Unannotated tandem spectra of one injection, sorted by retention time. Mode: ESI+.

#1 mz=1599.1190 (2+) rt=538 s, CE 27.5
strong (>30%): 621.4868 804.5529 745.4800 647.5039
medium (5-30%): 830.5631 808.5909 809.5953 771.4989 622.4929 599.5092

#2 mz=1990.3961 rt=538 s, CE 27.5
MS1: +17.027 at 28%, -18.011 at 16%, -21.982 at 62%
strong (>30%): 621.4868 745.4797 804.5546 647.5056
medium (5-30%): 184.0738 146.9824 622.4937 805.5612 771.4889 599.5048

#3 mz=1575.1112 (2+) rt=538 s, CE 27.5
strong (>30%): 621.4892 745.4838 804.5504
medium (5-30%): 622.4918 805.5593 782.5695 597.4935 746.4861 783.5729 780.5732

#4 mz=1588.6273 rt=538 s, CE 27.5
strong (>30%): 184.0739
medium (5-30%): 621.4878 622.4897 146.9823 647.5013 745.4822 804.5551 623.4945 746.4846
weak (<5%): 198.0901

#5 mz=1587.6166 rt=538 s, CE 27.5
strong (>30%): 621.4873 622.4906 184.0739 146.9823 745.4803
medium (5-30%): 746.4827 804.5559 805.5577 647.4987 599.5102

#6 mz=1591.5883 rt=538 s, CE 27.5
strong (>30%): 184.0739
medium (5-30%): 185.0774

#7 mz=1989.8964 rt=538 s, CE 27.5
strong (>30%): 621.4869 184.0739 745.4803 804.5554
medium (5-30%): 647.5056 146.9818 526.3346 198.0902 1582.7511 622.4937

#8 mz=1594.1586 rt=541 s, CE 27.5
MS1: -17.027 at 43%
strong (>30%): 184.0740
medium (5-30%): 185.0774 186.0778

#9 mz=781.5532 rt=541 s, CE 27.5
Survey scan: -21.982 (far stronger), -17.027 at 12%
strong (>30%): 146.9823 184.0740 598.4905 86.0968
medium (5-30%): 576.5082 91.9542 722.4827 597.4822 91.9478
weak (<5%): 87.1001

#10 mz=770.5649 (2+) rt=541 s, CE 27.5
strong (>30%): 184.0739

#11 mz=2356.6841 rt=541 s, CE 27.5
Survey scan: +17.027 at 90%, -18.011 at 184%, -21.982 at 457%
strong (>30%): 184.0738
medium (5-30%): 597.4908 1384.3871 1384.7648 600.4819 641.8408 402.8055 313.5074 229.8811 306.6952

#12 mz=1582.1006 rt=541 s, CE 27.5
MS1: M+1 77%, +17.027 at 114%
strong (>30%): 184.0740 502.3309
medium (5-30%): 478.3313 198.0898 526.3334 185.0774 527.3355 456.0207 408.2236 222.7508

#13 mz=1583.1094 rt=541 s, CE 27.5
strong (>30%): 184.0740
medium (5-30%): 942.8062 994.7184 351.0727 279.3145 182.4649 213.2073 170.5521 215.5682 129.3210

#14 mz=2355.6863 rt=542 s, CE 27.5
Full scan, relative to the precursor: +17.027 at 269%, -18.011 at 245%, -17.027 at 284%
strong (>30%): 184.0744 506.9006 1332.4152 1351.0614 2151.8210 796.1260 465.7988 387.6543 220.8810

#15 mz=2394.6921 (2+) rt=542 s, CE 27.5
strong (>30%): 3102.5261 2960.5469 1342.2185 566.5453 423.2156 641.7021 385.4254 351.1462

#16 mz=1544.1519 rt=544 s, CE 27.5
strong (>30%): 184.0740
medium (5-30%): 502.3311 185.0775 478.3315 198.0897 503.3342

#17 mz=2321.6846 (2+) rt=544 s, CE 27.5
strong (>30%): 780.5545 597.4865 721.4814
medium (5-30%): 781.5544 722.4866 647.4998 598.4910 804.5605 575.5051 830.5738

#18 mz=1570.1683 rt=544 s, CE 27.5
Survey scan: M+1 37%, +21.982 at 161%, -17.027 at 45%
strong (>30%): 184.0740
medium (5-30%): 185.0775 186.0786 502.3315

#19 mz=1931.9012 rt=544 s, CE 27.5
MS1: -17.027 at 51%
strong (>30%): 184.0740
medium (5-30%): 597.4875 780.5521 146.9823 721.4804 598.4890 781.5593 575.5069 722.4875 758.5746

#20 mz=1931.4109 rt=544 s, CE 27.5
strong (>30%): 184.0740 597.4879
medium (5-30%): 146.9824 721.4789 780.5551 598.4895 781.5582 575.5048 198.0901 722.4830

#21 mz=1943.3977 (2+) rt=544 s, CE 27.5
strong (>30%): 780.5539 597.4876 721.4831 781.5593
medium (5-30%): 647.5032 598.4957 722.4858 575.5046 830.5693 771.4992

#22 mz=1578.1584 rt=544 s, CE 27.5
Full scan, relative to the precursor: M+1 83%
strong (>30%): 184.0740

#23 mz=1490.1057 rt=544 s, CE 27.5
strong (>30%): 184.0740

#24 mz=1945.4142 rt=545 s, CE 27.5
strong (>30%): 184.0740
medium (5-30%): 575.5011 502.3327 198.0896 576.5104 478.3325 146.9819 721.4776 597.4880
weak (<5%): 378.9886

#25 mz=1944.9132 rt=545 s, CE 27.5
strong (>30%): 184.0739
medium (5-30%): 597.4839 575.5060 146.9820 598.4926 780.5565 721.4829 502.3329 198.0893 576.5123

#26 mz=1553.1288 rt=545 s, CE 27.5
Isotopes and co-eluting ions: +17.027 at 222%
strong (>30%): 184.0741
medium (5-30%): 597.4877 146.9828 780.5549 598.4941 721.4825 198.0895 781.5559
weak (<5%): 575.5074 502.3327

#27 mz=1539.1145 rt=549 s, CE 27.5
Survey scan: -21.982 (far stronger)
strong (>30%): 146.9823 597.4874 721.4802 598.4908 780.5543 781.5575
medium (5-30%): 575.5051 722.4837 184.0740 576.5089

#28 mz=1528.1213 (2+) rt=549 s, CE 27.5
strong (>30%): 780.5525 597.4877 502.3307 721.4805 781.5561 758.5706
medium (5-30%): 598.4904 478.3301 722.4853 575.5032

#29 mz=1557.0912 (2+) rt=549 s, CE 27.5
strong (>30%): 502.3309 1557.0865 1177.8262 1178.3212 478.3304
medium (5-30%): 1177.3230 503.3356 575.5099 812.4942 758.5784

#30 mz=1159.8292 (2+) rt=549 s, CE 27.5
strong (>30%): 597.4872 780.5548 721.4811
medium (5-30%): 598.4905 575.5056 781.5590 722.4852 576.5065
weak (<5%): 184.0738

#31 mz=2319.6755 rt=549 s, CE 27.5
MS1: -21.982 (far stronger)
strong (>30%): 184.0737 478.3317 198.0893 780.5509 502.3346 1757.5522 597.4860 994.6803 572.0908 2011.3077

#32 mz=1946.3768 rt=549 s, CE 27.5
strong (>30%): 184.0739
medium (5-30%): 575.5053 576.5122 502.3343 198.0894 478.3307 378.9902 146.9815 503.3344 758.5734

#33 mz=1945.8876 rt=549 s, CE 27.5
strong (>30%): 184.0740
medium (5-30%): 575.5033 597.4833 198.0901 146.9822 502.3331 576.5151 722.4830 598.4946 378.9900

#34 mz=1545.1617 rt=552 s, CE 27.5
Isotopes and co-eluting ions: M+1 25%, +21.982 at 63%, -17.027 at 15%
strong (>30%): 184.0740
medium (5-30%): 185.0775 502.3310 186.0783
weak (<5%): 198.0895

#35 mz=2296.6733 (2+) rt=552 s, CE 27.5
strong (>30%): 780.5543 597.4875 721.4803
medium (5-30%): 781.5571 598.4902 575.5057 722.4838 1538.1215 1539.1301
weak (<5%): 772.5906

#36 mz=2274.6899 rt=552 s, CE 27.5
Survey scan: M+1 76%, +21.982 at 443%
strong (>30%): 184.0739
medium (5-30%): 758.5739

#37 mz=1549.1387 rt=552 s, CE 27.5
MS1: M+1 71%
strong (>30%): 184.0739
medium (5-30%): 185.0777

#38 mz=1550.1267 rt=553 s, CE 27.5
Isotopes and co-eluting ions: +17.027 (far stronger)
strong (>30%): 184.0740
medium (5-30%): 597.4883 185.0773 780.5558
weak (<5%): 146.9818 721.4852

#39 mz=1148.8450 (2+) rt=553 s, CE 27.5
strong (>30%): 184.0741
medium (5-30%): 780.5509 597.4883 721.4832 506.9184 857.4316 575.5043 739.8923 247.5033 538.7541

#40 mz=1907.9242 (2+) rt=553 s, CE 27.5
strong (>30%): 780.5537 758.5729 721.4796 781.5581 597.4877
medium (5-30%): 722.4826 759.5769 502.3312 782.5662 598.4905

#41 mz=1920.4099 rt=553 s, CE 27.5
strong (>30%): 184.0739 597.4868
medium (5-30%): 146.9823 780.5521 598.4903 721.4826 781.5576 722.4830 198.0897 502.3286

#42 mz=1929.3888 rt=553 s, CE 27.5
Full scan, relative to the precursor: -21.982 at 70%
strong (>30%): 597.4868 780.5510 721.4789 502.3307 198.0897 184.0740 575.5055 146.9821
medium (5-30%): 478.3288 503.3353

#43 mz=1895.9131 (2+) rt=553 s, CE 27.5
strong (>30%): 758.5737 759.5778
medium (5-30%): 1516.1598 721.4767 413.9738 301.0525

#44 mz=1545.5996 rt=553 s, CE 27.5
strong (>30%): 184.0740
medium (5-30%): 185.0775 186.0783

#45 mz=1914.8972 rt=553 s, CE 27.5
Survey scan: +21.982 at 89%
strong (>30%): 184.0739 502.3309 478.3311
medium (5-30%): 198.0896 777.5457 1156.3303 575.5066 796.5238 1156.8208 920.5115

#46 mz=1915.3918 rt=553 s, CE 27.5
strong (>30%): 184.0739 502.3300 478.3306 198.0901
medium (5-30%): 575.5057 503.3377 796.5192 777.5435 1156.8337 597.4901

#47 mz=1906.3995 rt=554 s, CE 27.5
strong (>30%): 184.0740
medium (5-30%): 597.4882 780.5523 198.0892 146.9819 575.5090 502.3313 517.7029 651.0288 356.4743

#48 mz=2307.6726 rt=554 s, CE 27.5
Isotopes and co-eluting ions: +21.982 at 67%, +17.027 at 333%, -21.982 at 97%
strong (>30%): 184.0740 780.5552 597.4856 198.0894 721.4846
medium (5-30%): 502.3317 478.3297 575.5052 781.5598 503.3352

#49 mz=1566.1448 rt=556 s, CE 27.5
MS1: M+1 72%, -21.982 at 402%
strong (>30%): 184.0740
medium (5-30%): 146.9822 623.5017 597.4875 598.4911 624.5078

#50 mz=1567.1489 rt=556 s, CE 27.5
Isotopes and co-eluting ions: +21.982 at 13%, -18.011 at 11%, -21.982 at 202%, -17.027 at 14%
strong (>30%): 184.0739
medium (5-30%): 185.0774
weak (<5%): 146.9822

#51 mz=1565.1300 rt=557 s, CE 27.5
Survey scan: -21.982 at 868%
strong (>30%): 146.9822 623.5027 597.4872 184.0739 624.5065 721.4794 598.4902 780.5542 747.4955 806.5698

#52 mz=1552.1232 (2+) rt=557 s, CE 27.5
strong (>30%): 780.5540 597.4868 721.4803 781.5569 598.4908 623.5035 806.5695 722.4848
medium (5-30%): 747.4960 575.5056

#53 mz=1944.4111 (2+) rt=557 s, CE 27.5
strong (>30%): 780.5539 597.4872 806.5690 721.4803 623.5032 781.5568 747.4958
medium (5-30%): 722.4833 598.4903 807.5728

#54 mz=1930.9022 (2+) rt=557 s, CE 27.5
strong (>30%): 780.5538 597.4872 721.4804 781.5568
medium (5-30%): 806.5709 598.4915 722.4838 623.5017 747.4951 575.5031

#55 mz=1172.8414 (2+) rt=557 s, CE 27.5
strong (>30%): 597.4874 780.5534 721.4799 623.5024 806.5682 747.4963
medium (5-30%): 598.4902 781.5566 575.5038 722.4827

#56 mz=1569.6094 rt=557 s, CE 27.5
strong (>30%): 184.0739
medium (5-30%): 185.0773

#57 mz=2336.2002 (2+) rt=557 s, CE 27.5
strong (>30%): 806.5693 780.5538 597.4877 721.4794 623.5031 747.4955 781.5574 807.5755
medium (5-30%): 598.4897 722.4838

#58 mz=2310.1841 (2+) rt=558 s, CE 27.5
strong (>30%): 780.5542 597.4865 721.4799 781.5553
medium (5-30%): 806.5649 722.4820 598.4910 623.5048 747.4974 807.5740

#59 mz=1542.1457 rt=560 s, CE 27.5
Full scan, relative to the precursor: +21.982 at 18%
strong (>30%): 184.0739

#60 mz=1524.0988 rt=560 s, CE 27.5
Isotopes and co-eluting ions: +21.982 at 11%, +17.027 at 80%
strong (>30%): 184.0739

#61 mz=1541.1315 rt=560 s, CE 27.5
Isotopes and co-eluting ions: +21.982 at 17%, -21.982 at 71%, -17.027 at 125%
strong (>30%): 184.0739
weak (<5%): 146.9821 185.0776

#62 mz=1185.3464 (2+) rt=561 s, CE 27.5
strong (>30%): 623.5028 806.5690 747.4966 597.4877 721.4805 780.5543 624.5056
medium (5-30%): 601.5220 807.5674 748.5005

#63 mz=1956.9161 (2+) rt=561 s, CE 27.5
strong (>30%): 806.5687 780.5536 623.5027 747.4968 597.4869 721.4805 807.5726 781.5579
medium (5-30%): 748.4971 624.5073

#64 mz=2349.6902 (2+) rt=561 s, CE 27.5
strong (>30%): 806.5694 780.5562 623.5001 807.5740 747.4925 721.4818 597.4870 624.5048 781.5552
medium (5-30%): 748.4996

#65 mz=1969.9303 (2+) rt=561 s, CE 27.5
strong (>30%): 806.5698 623.5027 747.4962 780.5541 807.5728 597.4880 721.4802
medium (5-30%): 624.5050 748.4979 781.5557

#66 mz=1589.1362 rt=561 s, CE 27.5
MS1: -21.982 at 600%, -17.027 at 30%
strong (>30%): 146.9823 184.0738 623.5018 597.4898 601.5226 647.5058
medium (5-30%): 806.5718 621.4890 721.4830 622.4932

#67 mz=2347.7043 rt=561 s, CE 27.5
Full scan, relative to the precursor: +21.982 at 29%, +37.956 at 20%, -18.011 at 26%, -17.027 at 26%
strong (>30%): 597.4860 623.5045 184.0741 806.5744 721.4811 747.4930 780.5554 781.5629 575.5053
medium (5-30%): 198.0900

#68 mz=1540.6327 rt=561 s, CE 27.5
strong (>30%): 184.0739
medium (5-30%): 146.9823 597.4878 598.4916

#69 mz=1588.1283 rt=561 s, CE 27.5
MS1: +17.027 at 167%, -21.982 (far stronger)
strong (>30%): 597.4876 184.0740 146.9822 623.5010 621.4897 647.5068 747.4996 721.4800
medium (5-30%): 780.5598 830.5709

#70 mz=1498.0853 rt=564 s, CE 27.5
strong (>30%): 184.0739

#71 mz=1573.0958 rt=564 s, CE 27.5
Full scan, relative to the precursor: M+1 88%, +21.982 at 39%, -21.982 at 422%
strong (>30%): 184.0741 623.5038 146.9822 624.5119
medium (5-30%): 747.4972 597.4872 748.5009 806.5760 602.5297 598.4894

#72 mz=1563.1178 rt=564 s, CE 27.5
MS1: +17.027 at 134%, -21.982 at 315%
strong (>30%): 146.9822 597.4879 184.0740 721.4808 621.4901 780.5552 623.5037 804.5569 575.5052 598.4885

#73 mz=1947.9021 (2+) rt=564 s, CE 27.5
strong (>30%): 780.5535 597.4847 806.5670 623.5040 721.4852 747.5019 781.5573 807.5836 722.4896 598.4926

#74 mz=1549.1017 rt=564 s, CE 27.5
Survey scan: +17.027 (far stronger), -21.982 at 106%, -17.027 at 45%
strong (>30%): 184.0738
medium (5-30%): 146.9821 597.4922 721.4870 598.4995 1392.2714
weak (<5%): 291.0248

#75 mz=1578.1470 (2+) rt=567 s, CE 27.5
strong (>30%): 806.5738 780.5541 597.4882 623.5041 747.5012 721.4835 716.5305 624.5077 775.6000 592.5275

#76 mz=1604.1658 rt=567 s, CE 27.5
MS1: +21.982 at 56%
strong (>30%): 184.0740
medium (5-30%): 146.9819 623.5051 1500.6984 611.4775 624.5057 599.4980 524.6706
weak (<5%): 304.9451 273.4578

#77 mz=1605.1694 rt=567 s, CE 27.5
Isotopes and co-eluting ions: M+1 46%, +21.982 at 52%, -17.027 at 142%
strong (>30%): 184.0741
medium (5-30%): 146.9818 592.5283 185.0768 1539.6736 801.4244
weak (<5%): 593.5325 623.5052 597.4877 499.3534

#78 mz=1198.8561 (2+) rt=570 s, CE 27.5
strong (>30%): 2294.0071 309.2801 2099.4968 1691.5593 1365.0366 265.5038 218.1899 237.5687 218.0757 181.5164

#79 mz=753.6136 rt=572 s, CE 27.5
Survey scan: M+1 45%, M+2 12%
strong (>30%): 184.0741

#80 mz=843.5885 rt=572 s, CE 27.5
strong (>30%): 184.0740
medium (5-30%): 91.9502 146.9825 592.5276 185.0777 86.0969 716.5246 309.2807
weak (<5%): 775.5912

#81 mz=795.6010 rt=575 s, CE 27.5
strong (>30%): 184.0740
medium (5-30%): 185.0777 186.0785 91.9499

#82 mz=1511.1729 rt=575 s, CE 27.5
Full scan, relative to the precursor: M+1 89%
strong (>30%): 184.0740

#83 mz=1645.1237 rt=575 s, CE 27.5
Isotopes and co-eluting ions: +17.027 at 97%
strong (>30%): 184.0739
medium (5-30%): 185.0774

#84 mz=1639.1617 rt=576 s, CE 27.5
strong (>30%): 184.0740
weak (<5%): 125.0000

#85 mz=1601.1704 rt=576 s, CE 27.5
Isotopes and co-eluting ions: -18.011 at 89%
strong (>30%): 184.0741
medium (5-30%): 1037.6699 1569.0366 185.0770 1417.7977
weak (<5%): 468.8826 500.4146 359.7842

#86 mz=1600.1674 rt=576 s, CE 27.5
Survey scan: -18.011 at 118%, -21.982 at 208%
strong (>30%): 184.0739
medium (5-30%): 1252.2275
weak (<5%): 701.3582 254.5664 1174.9952 894.5879 533.8672 499.1706 522.3102

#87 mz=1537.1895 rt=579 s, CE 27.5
strong (>30%): 184.0739

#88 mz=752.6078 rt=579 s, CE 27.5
strong (>30%): 184.0740

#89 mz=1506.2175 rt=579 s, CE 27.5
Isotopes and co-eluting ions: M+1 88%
strong (>30%): 184.0740
weak (<5%): 753.6156

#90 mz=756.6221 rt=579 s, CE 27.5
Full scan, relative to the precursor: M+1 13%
strong (>30%): 184.0740 185.0775
medium (5-30%): 186.0784
weak (<5%): 86.0967

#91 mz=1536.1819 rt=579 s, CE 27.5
strong (>30%): 184.0739

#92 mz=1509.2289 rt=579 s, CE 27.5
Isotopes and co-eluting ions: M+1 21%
strong (>30%): 184.0739
medium (5-30%): 185.0773
weak (<5%): 186.0784

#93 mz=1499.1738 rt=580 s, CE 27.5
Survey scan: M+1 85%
strong (>30%): 184.0739

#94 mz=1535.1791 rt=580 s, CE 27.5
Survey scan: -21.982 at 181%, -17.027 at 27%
strong (>30%): 184.0740

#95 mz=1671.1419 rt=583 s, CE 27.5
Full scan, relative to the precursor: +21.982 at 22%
strong (>30%): 184.0739

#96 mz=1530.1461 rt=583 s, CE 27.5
strong (>30%): 184.0739

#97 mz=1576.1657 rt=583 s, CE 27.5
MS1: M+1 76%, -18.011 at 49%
strong (>30%): 184.0739

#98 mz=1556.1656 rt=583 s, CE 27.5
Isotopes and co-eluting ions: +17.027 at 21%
strong (>30%): 184.0739

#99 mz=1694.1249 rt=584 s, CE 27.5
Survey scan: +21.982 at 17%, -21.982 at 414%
strong (>30%): 623.5015 184.0739 146.9819 747.4936 624.5073 806.5661
medium (5-30%): 748.4970 807.5717 601.5214 1367.8402

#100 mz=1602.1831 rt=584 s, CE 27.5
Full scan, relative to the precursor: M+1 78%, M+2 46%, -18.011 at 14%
strong (>30%): 184.0741
weak (<5%): 1398.8593

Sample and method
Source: Mus musculus
Instrument: Thermo Q Exactive Orbitrap
Treatment: vehicle
Material: blood plasma
Medium: control diet
Sample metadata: diet: ctrl; chromatography: Reversed phase; Thermo Acclaim C30 (150 x 2.1mm,3um); sample source: Plasma
Dataset: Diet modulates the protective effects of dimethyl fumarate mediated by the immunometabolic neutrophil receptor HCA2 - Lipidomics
